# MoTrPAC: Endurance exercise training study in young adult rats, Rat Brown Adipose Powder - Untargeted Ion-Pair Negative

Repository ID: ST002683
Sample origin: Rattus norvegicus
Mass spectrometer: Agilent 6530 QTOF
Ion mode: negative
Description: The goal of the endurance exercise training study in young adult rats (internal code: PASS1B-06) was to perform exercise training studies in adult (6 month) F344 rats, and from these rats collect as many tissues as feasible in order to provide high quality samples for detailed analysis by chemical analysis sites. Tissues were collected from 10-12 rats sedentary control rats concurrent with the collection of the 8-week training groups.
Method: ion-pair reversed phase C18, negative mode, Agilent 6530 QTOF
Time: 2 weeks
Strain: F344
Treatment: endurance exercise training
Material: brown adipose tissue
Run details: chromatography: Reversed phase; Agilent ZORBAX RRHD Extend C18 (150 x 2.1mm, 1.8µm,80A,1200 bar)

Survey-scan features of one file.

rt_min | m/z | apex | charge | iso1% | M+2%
6.90 | 1171.591 | 2.5e3 | - | - | -
6.90 | 1085.100 | 2.2e3 | - | - | -
6.90 | 1182.082 | 2.2e3 | 2 | 123 | -
6.90 | 1115.060 | 2.1e3 | - | - | -
6.90 | 1133.579 | 2.1e3 | 2 | 152 | -
6.90 | 197.026 | 2.1e3 | - | - | -
6.90 | 736.933 | 2.0e3 | - | - | -
6.92 | 361.939 | 1.0e4 | - | - | -
6.92 | 485.970 | 9.7e3 | - | - | -
6.92 | 997.985 | 8.5e3 | 1 | 54 | 63
6.92 | 1059.009 | 7.9e3 | - | - | -
6.92 | 476.000 | 7.5e3 | - | - | -
6.92 | 326.941 | 6.7e3 | - | - | -
6.92 | 673.983 | 6.3e3 | - | - | -
6.92 | 665.967 | 4.7e3 | - | - | -
6.92 | 987.033 | 3.9e3 | - | - | -
6.92 | 1019.965 | 3.8e3 | - | - | -
6.92 | 59.005 | 3.8e3 | - | - | -
6.92 | 731.995 | 3.8e3 | - | - | -
6.92 | 1096.954 | 2.8e3 | - | - | -
6.92 | 1171.971 | 2.5e3 | - | - | -
6.92 | 1021.963 | 2.3e3 | - | - | -
6.92 | 433.888 | 2.2e3 | - | - | -
6.92 | 655.003 | 2.1e3 | - | - | -
6.97 | 442.005 | 3.5e3 | - | - | -
6.98 | 78.960 | 4.9e3 | - | - | -
6.98 | 301.967 | 3.2e3 | - | - | -
6.98 | 611.145 | 2.6e3 | - | - | -
6.98 | 368.154 | 2.4e3 | - | - | -
7.00 | 290.960 | 4.6e3 | - | - | -
7.00 | 372.961 | 4.0e3 | - | - | -
7.00 | 432.980 | 3.7e3 | - | - | -
7.00 | 110.986 | 3.6e3 | - | - | -
7.00 | 356.994 | 3.3e3 | - | - | -
7.00 | 255.985 | 2.7e3 | - | - | -
7.00 | 446.097 | 2.1e3 | - | - | -
7.02 | 423.027 | 9.2e3 | - | - | -
7.02 | 350.978 | 5.8e3 | - | - | -
7.02 | 198.919 | 2.9e3 | - | - | -
7.02 | 350.110 | 2.3e3 | - | - | -
7.02 | 335.012 | 2.1e3 | - | - | -
7.03 | 100.934 | 3.3e3 | - | - | -
7.03 | 268.976 | 2.4e3 | - | - | -
7.03 | 390.934 | 2.2e3 | - | - | -
7.03 | 472.937 | 2.1e3 | - | - | -
7.05 | 374.993 | 4.0e3 | - | - | -
7.07 | 474.967 | 3.5e3 | - | - | -
7.07 | 346.297 | 3.4e3 | 1 | 34 | -
7.07 | 274.992 | 3.4e3 | - | - | -
7.08 | 282.959 | 3.2e3 | - | - | -
7.08 | 456.996 | 2.7e3 | - | - | -
7.08 | 598.958 | 2.7e3 | - | - | -
7.08 | 400.979 | 2.7e3 | - | - | -
7.10 | 422.998 | 1.1e4 | - | - | -
7.10 | 234.976 | 9.6e3 | - | - | -
7.10 | 61.989 | 9.0e3 | - | - | -
7.10 | 340.995 | 7.3e3 | - | - | -
7.10 | 398.982 | 6.0e3 | - | - | -
7.10 | 387.025 | 4.8e3 | - | - | -
7.10 | 480.985 | 4.7e3 | - | - | -
7.10 | 463.013 | 4.7e3 | - | - | -
7.10 | 498.984 | 4.7e3 | - | - | -
7.10 | 358.947 | 4.4e3 | - | - | -
7.10 | 305.024 | 4.3e3 | - | - | -
7.10 | 580.987 | 3.0e3 | - | - | -
7.10 | 587.004 | 2.8e3 | - | - | -
7.10 | 482.981 | 2.5e3 | - | - | -
7.10 | 134.895 | 2.2e3 | - | - | -
7.10 | 469.029 | 2.1e3 | - | - | -
7.12 | 505.001 | 7.4e3 | - | - | -
7.12 | 276.941 | 4.9e3 | - | - | -
7.12 | 316.979 | 4.5e3 | - | - | -
7.12 | 416.980 | 3.6e3 | - | - | -
7.12 | 143.991 | 3.5e3 | - | - | -
7.12 | 219.978 | 3.5e3 | - | - | -
7.12 | 440.958 | 3.3e3 | - | - | -
7.12 | 516.954 | 3.3e3 | - | - | -
7.12 | 115.921 | 3.2e3 | - | - | -
7.12 | 131.945 | 3.0e3 | - | - | -
7.12 | 434.950 | 3.0e3 | - | - | -
7.12 | 176.988 | 2.8e3 | - | - | -
7.12 | 334.978 | 2.6e3 | - | - | -
7.12 | 318.974 | 2.5e3 | - | - | -
7.12 | 540.966 | 2.4e3 | - | - | -
7.12 | 622.975 | 2.3e3 | - | - | -
7.12 | 714.167 | 2.2e3 | - | - | -
7.12 | 347.011 | 2.2e3 | - | - | -
7.12 | 511.016 | 2.0e3 | - | - | -
7.13 | 132.924 | 5.3e3 | - | - | -
7.13 | 1108.115 | 3.8e3 | - | - | -
7.13 | 119.947 | 3.6e3 | - | - | -
7.13 | 117.929 | 2.1e3 | - | - | -
7.15 | 747.080 | 9.6e3 | - | - | -
7.15 | 782.058 | 9.6e3 | 1 | 27 | -
7.15 | 96.970 | 6.0e3 | - | - | -
7.15 | 1086.136 | 5.4e3 | 1 | 60 | -
7.15 | 722.058 | 3.8e3 | - | - | -
7.15 | 229.012 | 3.6e3 | - | - | -
7.15 | 178.018 | 3.3e3 | - | - | -
7.15 | 804.041 | 3.2e3 | - | - | -
7.15 | 802.022 | 3.0e3 | - | - | -
7.15 | 270.931 | 2.7e3 | - | - | -
7.15 | 906.134 | 2.4e3 | - | - | -
7.15 | 798.030 | 2.0e3 | - | - | -
7.17 | 892.120 | 6.3e3 | 1 | 35 | -
7.17 | 1006.152 | 4.9e3 | - | - | -
7.17 | 468.129 | 4.3e3 | - | - | -
7.17 | 764.034 | 4.1e3 | - | - | -
7.17 | 746.109 | 3.7e3 | - | - | -
7.17 | 603.049 | 3.5e3 | - | - | -
7.17 | 700.075 | 3.4e3 | - | - | -
7.17 | 969.185 | 3.4e3 | - | - | -
7.18 | 982.152 | 6.8e3 | 1 | 44 | -
7.20 | 99.118 | 4.1e3 | - | - | -
7.20 | 60.267 | 3.1e3 | - | - | -
7.20 | 60.319 | 2.8e3 | - | - | -
7.20 | 60.216 | 2.7e3 | - | - | -
7.20 | 69.188 | 2.5e3 | - | - | -
7.20 | 69.229 | 2.4e3 | - | - | -
7.20 | 963.155 | 2.2e3 | 1 | 46 | -
7.20 | 60.374 | 2.1e3 | - | - | -
7.20 | 99.312 | 2.1e3 | - | - | -
7.22 | 356.060 | 4.1e3 | - | - | -
7.22 | 408.013 | 4.1e3 | - | - | -
7.23 | 1012.632 | 8.3e3 | 2 | 77 | -
7.23 | 319.044 | 6.4e3 | - | - | -
7.23 | 951.606 | 2.8e3 | - | - | -
7.23 | 962.597 | 2.2e3 | - | - | -
7.25 | 720.054 | 1.0e4 | 1 | 23 | 34
7.25 | 576.031 | 8.6e3 | - | - | -
7.25 | 698.078 | 8.1e3 | - | - | -
7.25 | 1015.640 | 8.0e3 | 1 | 35 | -
7.25 | 638.025 | 6.8e3 | - | - | -
7.25 | 954.616 | 5.6e3 | 2 | 89 | -
7.25 | 1064.628 | 4.0e3 | 1 | 45 | -
7.25 | 820.090 | 3.9e3 | - | - | -
7.25 | 673.093 | 3.7e3 | - | - | -
7.25 | 578.026 | 3.5e3 | - | - | -
7.25 | 559.027 | 3.3e3 | - | - | -
7.25 | 1023.620 | 3.0e3 | 2 | 71 | -
7.25 | 681.076 | 2.7e3 | 2 | 65 | -
7.25 | 551.043 | 2.4e3 | - | - | -
7.25 | 943.625 | 2.4e3 | - | - | -
7.25 | 655.996 | 2.1e3 | - | - | -
7.26 | 726.043 | 6.4e3 | 1 | 27 | -
7.28 | 782.060 | 9.1e3 | - | - | -
7.28 | 119.948 | 4.2e3 | - | - | -
7.28 | 802.025 | 3.0e3 | - | - | -
7.28 | 766.088 | 2.2e3 | - | - | -
7.28 | 826.110 | 2.1e3 | - | - | -
7.28 | 880.034 | 2.0e3 | - | - | -
7.30 | 219.978 | 5.7e3 | - | - | -
7.30 | 328.059 | 3.1e3 | - | - | -
7.30 | 1108.117 | 3.0e3 | - | - | -
7.31 | 385.039 | 3.7e3 | - | - | -
7.31 | 692.113 | 3.7e3 | - | - | -
7.31 | 1029.115 | 3.3e3 | 1 | 41 | -
7.31 | 1023.101 | 3.3e3 | - | - | -
7.31 | 1127.091 | 3.2e3 | 1 | 35 | -
7.31 | 301.981 | 3.1e3 | - | - | -
7.31 | 1105.105 | 2.8e3 | 1 | 42 | 41
7.31 | 222.953 | 2.1e3 | - | - | -
7.33 | 407.022 | 9.0e3 | - | - | -
7.33 | 645.096 | 6.6e3 | 1 | 39 | -
7.33 | 421.970 | 5.5e3 | - | - | -
7.33 | 344.026 | 4.7e3 | - | - | -
7.33 | 420.017 | 3.9e3 | - | - | -
7.33 | 441.998 | 3.0e3 | - | - | -
7.33 | 667.076 | 2.2e3 | - | - | -
7.33 | 237.954 | 2.2e3 | - | - | -
7.33 | 480.034 | 2.1e3 | - | - | -
7.33 | 437.983 | 2.1e3 | - | - | -
7.35 | 404.048 | 8.4e3 | 1 | 19 | -
7.35 | 426.029 | 6.6e3 | - | - | -
7.35 | 502.015 | 3.9e3 | 1 | 25 | -
7.35 | 507.975 | 2.7e3 | - | - | -
7.35 | 526.980 | 2.3e3 | - | - | -
7.36 | 425.973 | 3.0e3 | - | - | -
7.36 | 508.030 | 3.0e3 | - | - | -
7.38 | 276.942 | 3.9e3 | - | - | -
7.38 | 382.987 | 2.1e3 | - | - | -
7.40 | 516.956 | 4.3e3 | 1 | 31 | -
7.40 | 598.958 | 3.0e3 | - | - | -
7.40 | 540.972 | 2.5e3 | - | - | -
7.40 | 334.978 | 2.5e3 | - | - | -
7.40 | 511.016 | 2.5e3 | - | - | -
7.40 | 662.990 | 2.1e3 | - | - | -
7.40 | 476.955 | 2.1e3 | - | - | -
7.41 | 398.982 | 7.5e3 | - | - | -
7.41 | 305.024 | 6.9e3 | - | - | -
7.41 | 143.992 | 5.5e3 | - | - | -
7.41 | 416.981 | 4.6e3 | - | - | -
7.41 | 587.003 | 3.7e3 | 1 | 33 | -
7.41 | 400.979 | 3.4e3 | - | - | -
7.41 | 434.955 | 3.0e3 | - | - | -
7.41 | 215.922 | 2.1e3 | - | - | -
7.43 | 505.000 | 9.9e3 | 1 | 20 | -
7.43 | 340.996 | 8.2e3 | 1 | 15 | -
7.43 | 498.984 | 7.2e3 | - | - | -
7.43 | 480.986 | 6.2e3 | 1 | 24 | -
7.43 | 347.012 | 3.9e3 | - | - | -
7.43 | 169.013 | 3.6e3 | - | - | -
7.43 | 700.115 | 3.0e3 | - | - | -
7.43 | 350.978 | 2.7e3 | - | - | -
7.43 | 318.975 | 2.5e3 | - | - | -
7.43 | 218.007 | 2.4e3 | - | - | -
7.43 | 401.957 | 2.2e3 | - | - | -
7.43 | 450.992 | 2.1e3 | - | - | -
7.43 | 600.955 | 2.1e3 | - | - | -
7.45 | 522.967 | 3.3e3 | - | - | -
7.45 | 392.965 | 3.2e3 | - | - | -
7.45 | 532.992 | 2.4e3 | - | - | -
7.46 | 171.987 | 4.4e3 | - | - | -
7.46 | 474.968 | 3.8e3 | - | - | -
7.46 | 409.001 | 3.2e3 | - | - | -
7.46 | 333.017 | 2.3e3 | - | - | -
7.46 | 362.102 | 2.0e3 | - | - | -
7.48 | 244.998 | 3.5e3 | - | - | -
7.48 | 524.977 | 3.0e3 | - | - | -
7.48 | 431.011 | 2.4e3 | - | - | -
7.48 | 506.999 | 2.2e3 | - | - | -
7.48 | 518.955 | 2.1e3 | - | - | -
7.48 | 476.966 | 2.0e3 | - | - | -
7.50 | 187.981 | 9.0e3 | - | - | -
7.50 | 311.015 | 6.5e3 | - | - | -
7.50 | 189.008 | 5.2e3 | - | - | -
7.50 | 113.023 | 4.8e3 | - | - | -
7.50 | 425.000 | 4.4e3 | - | - | -
7.50 | 342.998 | 4.3e3 | - | - | -
7.50 | 115.997 | 3.5e3 | - | - | -
7.50 | 415.001 | 2.9e3 | - | - | -
7.50 | 349.011 | 2.8e3 | - | - | -
7.50 | 185.006 | 2.5e3 | - | - | -
7.50 | 348.970 | 2.5e3 | - | - | -
7.51 | 103.004 | 1.0e4 | - | - | -
7.51 | 87.009 | 6.0e3 | - | - | -
7.51 | 437.006 | 3.5e3 | - | - | -
7.51 | 213.002 | 3.3e3 | - | - | -
7.51 | 161.013 | 3.2e3 | - | - | -
7.51 | 606.990 | 3.1e3 | - | - | -
7.51 | 85.027 | 3.1e3 | - | - | -
7.51 | 157.012 | 2.5e3 | - | - | -
7.51 | 452.989 | 2.5e3 | - | - | -
7.51 | 160.962 | 2.3e3 | - | - | -
7.51 | 75.010 | 2.2e3 | - | - | -
7.51 | 1024.006 | 2.2e3 | - | - | -
7.53 | 355.006 | 9.9e3 | - | - | -
7.53 | 465.000 | 4.9e3 | - | - | -
7.53 | 339.007 | 4.4e3 | - | - | -
7.53 | 313.990 | 4.2e3 | - | - | -
7.53 | 78.960 | 3.9e3 | - | - | -
7.53 | 436.998 | 2.9e3 | - | - | -
7.53 | 548.994 | 2.8e3 | - | - | -
7.53 | 439.981 | 2.7e3 | - | - | -
7.53 | 584.979 | 2.7e3 | - | - | -
7.53 | 590.991 | 2.6e3 | - | - | -
7.53 | 328.937 | 2.1e3 | - | - | -
7.53 | 342.074 | 2.0e3 | - | - | -
7.55 | 320.092 | 5.1e3 | - | - | -
7.55 | 413.082 | 3.6e3 | - | - | -
7.55 | 502.986 | 2.8e3 | - | - | -
7.55 | 421.003 | 2.1e3 | - | - | -
7.55 | 448.998 | 2.0e3 | - | - | -
7.56 | 327.000 | 3.4e3 | - | - | -
7.56 | 432.115 | 2.9e3 | - | - | -
7.56 | 435.084 | 2.5e3 | - | - | -
7.58 | 432.111 | 3.4e3 | - | - | -
7.58 | 497.002 | 3.0e3 | - | - | -
7.58 | 332.995 | 2.8e3 | - | - | -
7.60 | 415.005 | 3.3e3 | - | - | -
7.60 | 277.124 | 3.0e3 | - | - | -
7.60 | 572.988 | 2.2e3 | - | - | -
7.61 | 456.996 | 4.5e3 | - | - | -
7.61 | 400.986 | 3.6e3 | - | - | -
7.61 | 340.118 | 2.8e3 | - | - | -
7.61 | 286.973 | 2.4e3 | - | - | -
7.61 | 258.992 | 2.3e3 | - | - | -
7.61 | 426.024 | 2.2e3 | - | - | -
7.61 | 377.967 | 2.1e3 | - | - | -
7.63 | 374.993 | 7.5e3 | - | - | -
7.63 | 259.024 | 5.3e3 | - | - | -
7.63 | 425.976 | 3.2e3 | - | - | -
7.63 | 520.987 | 2.8e3 | - | - | -
7.63 | 292.990 | 2.6e3 | - | - | -
7.63 | 562.985 | 2.5e3 | - | - | -
7.63 | 185.044 | 2.3e3 | - | - | -
7.63 | 261.032 | 2.2e3 | - | - | -
7.63 | 465.987 | 2.2e3 | - | - | -
7.63 | 221.031 | 2.1e3 | - | - | -
7.63 | 574.964 | 2.0e3 | - | - | -
7.65 | 143.992 | 8.5e3 | - | - | -
7.65 | 358.949 | 5.5e3 | - | - | -
7.65 | 540.972 | 3.4e3 | - | - | -
7.65 | 378.188 | 3.1e3 | - | - | -
7.65 | 546.989 | 2.9e3 | - | - | -
7.65 | 438.988 | 2.8e3 | - | - | -
7.65 | 117.929 | 2.4e3 | - | - | -
7.65 | 368.975 | 2.1e3 | - | - | -
7.66 | 387.026 | 8.7e3 | - | - | -
7.66 | 132.924 | 7.3e3 | - | - | -
7.66 | 498.984 | 6.7e3 | 1 | 22 | -
7.66 | 316.980 | 6.1e3 | - | - | -
7.66 | 522.966 | 5.0e3 | - | - | -
7.66 | 580.986 | 4.5e3 | - | - | -
7.66 | 347.012 | 4.1e3 | - | - | -
7.66 | 454.174 | 4.1e3 | 1 | 33 | -
7.66 | 131.945 | 3.7e3 | - | - | -
7.66 | 556.971 | 3.4e3 | - | - | -
7.66 | 299.160 | 2.6e3 | - | - | -
7.66 | 604.968 | 2.3e3 | - | - | -
7.66 | 442.968 | 2.2e3 | - | - | -
7.68 | 372.171 | 4.6e3 | 1 | 20 | -
7.68 | 115.921 | 4.1e3 | - | - | -
7.68 | 469.029 | 4.1e3 | - | - | -
7.68 | 223.020 | 3.7e3 | - | - | -
7.68 | 429.015 | 3.2e3 | - | - | -
7.68 | 545.014 | 2.9e3 | - | - | -
7.68 | 119.036 | 2.3e3 | - | - | -
7.68 | 464.989 | 2.3e3 | - | - | -
7.68 | 446.964 | 2.1e3 | - | - | -
7.70 | 463.012 | 8.8e3 | - | - | -
7.70 | 306.048 | 5.9e3 | - | - | -
7.70 | 587.004 | 5.2e3 | - | - | -
7.70 | 100.934 | 4.4e3 | - | - | -
7.70 | 400.081 | 4.3e3 | - | - | -
7.70 | 390.143 | 3.9e3 | - | - | -
7.70 | 598.958 | 3.3e3 | - | - | -
7.70 | 511.018 | 2.7e3 | - | - | -
7.70 | 390.001 | 2.1e3 | - | - | -
7.71 | 296.185 | 5.8e3 | - | - | -
7.71 | 483.000 | 5.4e3 | - | - | -
7.71 | 416.982 | 4.7e3 | - | - | -
7.71 | 176.989 | 3.5e3 | - | - | -
7.71 | 382.986 | 2.8e3 | - | - | -
7.71 | 628.993 | 2.4e3 | - | - | -
7.71 | 382.012 | 2.3e3 | - | - | -
7.73 | 407.019 | 8.7e3 | 1 | 15 | -
7.73 | 480.987 | 6.8e3 | - | - | -
7.73 | 489.021 | 6.1e3 | - | - | -
7.73 | 409.993 | 5.9e3 | - | - | -
7.73 | 236.972 | 5.9e3 | - | - | -
7.73 | 651.036 | 4.7e3 | - | - | -
7.73 | 629.054 | 4.1e3 | - | - | -
7.73 | 511.227 | 3.7e3 | - | - | -
7.73 | 673.019 | 3.6e3 | - | - | -
7.73 | 571.025 | 3.6e3 | - | - | -
7.73 | 565.002 | 3.1e3 | - | - | -
7.73 | 418.094 | 3.0e3 | - | - | -
7.73 | 99.927 | 3.0e3 | - | - | -
7.73 | 494.200 | 2.8e3 | - | - | -
7.73 | 215.185 | 2.8e3 | - | - | -
7.73 | 511.010 | 2.8e3 | - | - | -
7.73 | 491.996 | 2.6e3 | - | - | -
7.73 | 622.979 | 2.5e3 | - | - | -
7.73 | 472.146 | 2.5e3 | - | - | -
7.73 | 585.044 | 2.4e3 | - | - | -
7.73 | 444.972 | 2.4e3 | - | - | -
7.73 | 215.922 | 2.3e3 | - | - | -
7.73 | 188.018 | 2.3e3 | - | - | -
7.73 | 483.964 | 2.0e3 | - | - | -
7.75 | 440.966 | 4.5e3 | - | - | -
7.75 | 376.120 | 2.7e3 | - | - | -
7.75 | 425.033 | 2.5e3 | - | - | -
7.76 | 259.023 | 1.0e4 | - | - | -
7.76 | 341.022 | 6.0e3 | - | - | -
7.76 | 363.007 | 4.0e3 | - | - | -
7.76 | 425.973 | 3.9e3 | - | - | -
7.76 | 538.997 | 2.9e3 | - | - | -
7.76 | 445.010 | 2.7e3 | - | - | -
7.76 | 343.969 | 2.6e3 | - | - | -
7.76 | 194.939 | 2.2e3 | - | - | -
7.78 | 343.999 | 5.2e3 | - | - | -
7.78 | 276.942 | 4.4e3 | - | - | -
7.78 | 383.984 | 3.5e3 | - | - | -
7.78 | 282.959 | 3.3e3 | - | - | -
7.78 | 507.976 | 3.2e3 | - | - | -
7.78 | 237.951 | 2.4e3 | - | - | -
7.80 | 219.979 | 5.2e3 | - | - | -
7.80 | 200.955 | 3.7e3 | - | - | -
7.80 | 319.954 | 2.5e3 | - | - | -
7.80 | 512.971 | 2.4e3 | - | - | -
7.81 | 253.968 | 4.6e3 | - | - | -
7.81 | 168.992 | 4.4e3 | - | - | -
7.81 | 429.018 | 2.5e3 | - | - | -
7.81 | 285.933 | 2.4e3 | - | - | -
7.81 | 451.001 | 2.4e3 | - | - | -
7.81 | 348.963 | 2.3e3 | - | - | -
7.81 | 279.917 | 2.2e3 | - | - | -
7.81 | 250.994 | 2.1e3 | - | - | -
7.83 | 96.970 | 7.8e3 | - | - | -
7.83 | 360.973 | 3.4e3 | - | - | -
7.83 | 338.989 | 2.5e3 | - | - | -
7.86 | 78.960 | 4.7e3 | - | - | -
7.86 | 599.987 | 3.1e3 | - | - | -
7.86 | 983.993 | 2.7e3 | - | - | -
7.88 | 515.009 | 9.3e3 | 1 | 18 | 16
7.88 | 839.043 | 9.0e3 | 1 | 30 | -
7.88 | 503.000 | 6.2e3 | 1 | 20 | -
7.88 | 583.059 | 5.2e3 | 1 | 22 | -
7.88 | 511.037 | 4.3e3 | 1 | 28 | -
